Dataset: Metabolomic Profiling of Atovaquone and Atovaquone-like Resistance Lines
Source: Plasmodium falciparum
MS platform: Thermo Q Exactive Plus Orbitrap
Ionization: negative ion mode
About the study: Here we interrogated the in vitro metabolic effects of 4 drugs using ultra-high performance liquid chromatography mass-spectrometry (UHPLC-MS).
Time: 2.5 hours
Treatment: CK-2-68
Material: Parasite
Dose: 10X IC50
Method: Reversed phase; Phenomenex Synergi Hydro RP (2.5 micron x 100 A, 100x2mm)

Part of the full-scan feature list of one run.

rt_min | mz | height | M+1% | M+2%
5.95 | 487.100 | 1.9e5 | 15 | -
5.96 | 569.103 | 1.7e5 | - | -
6.00 | 274.104 | 3.9e5 | 11 | -
6.07 | 165.040 | 1.3e5 | - | -
6.09 | 425.081 | 5.8e5 | 12 | -
6.10 | 277.054 | 5.3e5 | 10 | -
6.10 | 167.997 | 1.2e5 | - | -
6.10 | 119.035 | 1.2e5 | - | -
6.10 | 149.045 | 1.1e5 | - | -
6.11 | 307.984 | 1.6e5 | 9 | -
6.11 | 353.040 | 1.2e5 | 10 | -
6.15 | 487.252 | 1.2e5 | 24 | -
6.15 | 157.012 | 1.1e5 | - | -
6.17 | 105.019 | 2.4e5 | - | -
6.17 | 217.033 | 9.7e4 | - | -
6.22 | 336.087 | 1.2e5 | 11 | -
6.23 | 349.077 | 3.2e5 | 14 | -
6.34 | 305.023 | 1.1e5 | - | -
6.38 | 119.035 | 1.0e5 | - | -
6.49 | 543.021 | 1.7e5 | 13 | -
6.49 | 143.108 | 1.6e5 | - | -
6.50 | 549.038 | 1.3e5 | 16 | -
6.51 | 563.023 | 9.1e4 | 15 | -
6.55 | 282.084 | 6.6e5 | 12 | -
6.55 | 241.012 | 1.3e5 | - | -
6.65 | 176.093 | 9.4e4 | - | -
6.65 | 288.156 | 9.1e4 | 14 | -
6.66 | 103.040 | 3.5e5 | 6 | -
6.66 | 209.963 | 1.2e5 | - | -
6.67 | 263.994 | 4.9e5 | - | -
6.67 | 251.974 | 1.6e5 | - | -
6.67 | 174.113 | 1.4e5 | - | -
6.67 | 221.983 | 1.3e5 | - | -
6.67 | 236.106 | 1.1e5 | - | -
6.67 | 233.964 | 1.1e5 | - | -
6.77 | 135.045 | 1.2e5 | - | -
6.78 | 291.989 | 5.9e5 | 7 | -
6.78 | 158.118 | 5.6e5 | 8 | -
6.78 | 234.976 | 4.1e5 | - | -
6.78 | 157.123 | 3.0e5 | - | -
6.78 | 202.987 | 2.1e5 | - | -
6.78 | 171.139 | 1.6e5 | - | -
6.78 | 201.025 | 1.6e5 | - | -
6.78 | 236.971 | 1.6e5 | 8 | -
6.78 | 231.978 | 1.3e5 | - | -
6.78 | 313.102 | 1.1e5 | 11 | -
6.78 | 220.996 | 9.9e4 | - | -
6.79 | 345.062 | 1.8e5 | - | -
6.79 | 214.181 | 1.4e5 | - | -
6.79 | 351.079 | 1.3e5 | - | -
6.84 | 219.077 | 1.2e5 | - | -
6.85 | 134.047 | 1.6e5 | - | -
6.85 | 264.160 | 1.1e5 | - | -
6.86 | 211.001 | 6.2e5 | 5 | -
6.86 | 465.117 | 3.5e5 | 17 | -
6.86 | 631.215 | 9.7e4 | 22 | -
6.86 | 190.037 | 9.5e4 | - | -
6.88 | 503.073 | 1.3e5 | 17 | -
6.90 | 367.052 | 2.3e5 | 11 | -
6.90 | 260.976 | 1.6e5 | - | -
6.92 | 298.931 | 1.2e5 | - | -
6.92 | 579.068 | 1.1e5 | - | -
6.93 | 159.939 | 3.0e5 | - | -
6.93 | 336.887 | 1.6e5 | - | -
6.93 | 465.029 | 1.3e5 | - | -
6.93 | 563.006 | 1.2e5 | - | -
6.94 | 254.959 | 7.1e5 | - | -
6.94 | 281.124 | 1.8e5 | 14 | -
6.94 | 101.024 | 1.5e5 | - | -
6.94 | 434.864 | 1.2e5 | - | -
6.94 | 161.936 | 1.2e5 | - | -
6.94 | 118.927 | 1.0e5 | - | -
6.95 | 269.923 | 4.9e5 | 4 | -
6.95 | 216.961 | 3.8e5 | - | -
6.95 | 191.073 | 2.9e5 | 6 | -
6.95 | 198.918 | 2.6e5 | - | -
6.95 | 190.965 | 2.3e5 | - | -
6.95 | 162.931 | 1.8e5 | - | -
6.95 | 532.841 | 1.3e5 | - | -
6.95 | 149.045 | 1.2e5 | - | -
6.95 | 221.093 | 1.2e5 | - | -
6.95 | 131.944 | 1.0e5 | - | -
6.95 | 241.928 | 1.0e5 | - | -
6.95 | 630.818 | 1.0e5 | - | -
6.95 | 210.910 | 9.4e4 | - | -
6.96 | 428.847 | 1.7e5 | - | -
6.97 | 158.118 | 2.8e5 | - | -
6.98 | 330.870 | 2.1e5 | - | -
6.98 | 526.824 | 1.9e5 | - | -
6.98 | 128.035 | 1.5e5 | - | -
6.98 | 135.030 | 1.5e5 | - | -
6.98 | 119.032 | 1.3e5 | - | -
6.98 | 247.858 | 1.2e5 | - | -
6.98 | 307.879 | 1.1e5 | - | -
6.98 | 117.036 | 1.1e5 | - | -
6.99 | 96.987 | 1.3e5 | - | -
7.00 | 541.024 | 5.4e5 | 11 | -
7.00 | 608.836 | 3.8e5 | - | -
7.00 | 197.895 | 2.4e5 | - | -
7.00 | 624.801 | 2.2e5 | - | -
7.00 | 97.974 | 1.4e5 | - | -
7.00 | 294.871 | 1.2e5 | - | -
7.00 | 443.812 | 1.2e5 | - | -
7.00 | 96.952 | 1.2e5 | - | -
7.01 | 639.001 | 4.7e5 | 12 | 5
7.01 | 96.979 | 4.4e5 | - | -
7.01 | 96.959 | 4.2e5 | - | -
7.01 | 194.918 | 2.0e5 | - | -
7.01 | 96.950 | 1.2e5 | - | -
7.02 | 706.813 | 1.9e5 | - | -
7.03 | 194.922 | 9.1e4 | - | -
7.04 | 736.978 | 2.4e5 | - | -
7.04 | 639.766 | 1.7e5 | - | -
7.04 | 101.061 | 9.8e4 | - | -
7.04 | 194.979 | 9.4e4 | - | -
7.05 | 195.051 | 6.3e5 | 8 | -
7.05 | 304.115 | 2.7e5 | - | -
7.05 | 119.035 | 2.7e5 | - | -
7.05 | 96.986 | 2.7e5 | - | -
7.05 | 194.971 | 1.2e5 | - | -
7.06 | 178.940 | 6.2e5 | - | -
7.06 | 398.886 | 4.1e5 | - | -
7.06 | 496.863 | 3.8e5 | - | -
7.06 | 141.092 | 2.4e5 | - | -
7.06 | 402.092 | 1.5e5 | - | -
7.06 | 97.106 | 1.4e5 | - | -
7.06 | 541.788 | 1.3e5 | - | -
7.07 | 96.953 | 2.4e5 | - | -
7.08 | 96.963 | 6.3e5 | - | -
7.08 | 194.928 | 3.4e5 | - | -
7.08 | 96.988 | 3.2e5 | - | -
7.08 | 194.981 | 1.5e5 | - | -
7.08 | 194.994 | 1.4e5 | - | -
7.08 | 254.913 | 1.2e5 | - | -
7.08 | 512.823 | 9.3e4 | - | -
7.10 | 96.950 | 2.1e5 | - | -
7.10 | 177.940 | 2.0e5 | - | -
7.11 | 292.874 | 2.0e5 | - | -
7.11 | 397.890 | 1.1e5 | - | -
7.12 | 96.952 | 4.1e5 | - | -
7.12 | 96.957 | 3.9e5 | - | -
7.12 | 176.056 | 2.8e5 | - | -
7.12 | 118.927 | 1.6e5 | - | -
7.12 | 252.952 | 9.7e4 | - | -
7.13 | 194.920 | 5.5e5 | - | -
7.13 | 391.905 | 1.6e5 | - | -
7.13 | 495.866 | 1.4e5 | - | -
7.13 | 194.986 | 1.1e5 | - | -
7.14 | 132.946 | 4.4e5 | - | -
7.14 | 122.966 | 3.4e5 | - | -
7.14 | 194.917 | 3.3e5 | - | -
7.14 | 194.910 | 3.2e5 | - | -
7.14 | 343.020 | 3.0e5 | - | -
7.14 | 292.974 | 2.9e5 | - | -
7.14 | 667.059 | 2.9e5 | - | -
7.14 | 537.738 | 2.6e5 | - | -
7.14 | 765.036 | 2.3e5 | - | -
7.14 | 194.907 | 1.4e5 | - | -
7.14 | 184.985 | 1.2e5 | - | -
7.14 | 292.857 | 9.5e4 | - | -
7.15 | 119.035 | 2.8e5 | - | -
7.15 | 292.959 | 1.7e5 | - | -
7.15 | 195.001 | 9.9e4 | - | -
7.16 | 531.126 | 3.3e5 | 24 | -
7.16 | 716.006 | 2.0e5 | - | -
7.16 | 588.858 | 1.8e5 | - | -
7.16 | 187.001 | 9.2e4 | - | -
7.17 | 569.082 | 4.4e5 | 12 | -
7.17 | 96.989 | 3.1e5 | - | -
7.17 | 782.808 | 2.3e5 | - | -
7.17 | 177.940 | 1.8e5 | - | -
7.17 | 300.909 | 1.1e5 | - | -
7.18 | 96.957 | 6.5e5 | - | -
7.18 | 132.946 | 4.2e5 | - | -
7.18 | 96.987 | 3.9e5 | - | -
7.18 | 96.956 | 2.0e5 | - | -
7.18 | 176.911 | 1.7e5 | - | -
7.18 | 134.943 | 1.6e5 | - | -
7.18 | 195.333 | 9.1e4 | - | -
7.19 | 96.981 | 6.3e5 | - | -
7.19 | 96.834 | 4.6e5 | - | -
7.19 | 96.983 | 3.2e5 | - | -
7.19 | 490.881 | 2.9e5 | - | -
7.19 | 194.559 | 2.1e5 | 55 | -
7.19 | 201.017 | 1.7e5 | - | -
7.20 | 96.986 | 5.1e5 | - | -
7.20 | 96.950 | 2.4e5 | - | -
7.20 | 177.941 | 1.7e5 | - | -
7.21 | 139.980 | 6.4e5 | - | -
7.21 | 96.988 | 3.5e5 | - | -
7.21 | 220.943 | 2.8e5 | - | -
7.22 | 96.953 | 4.7e5 | - | -
7.22 | 96.957 | 4.3e5 | - | -
7.22 | 96.982 | 3.8e5 | - | -
7.22 | 194.966 | 3.1e5 | - | -
7.22 | 194.975 | 2.6e5 | - | -
7.22 | 194.899 | 2.0e5 | - | -
7.22 | 176.912 | 1.7e5 | - | -
7.22 | 292.977 | 9.6e4 | - | -
7.23 | 757.920 | 3.4e5 | - | -
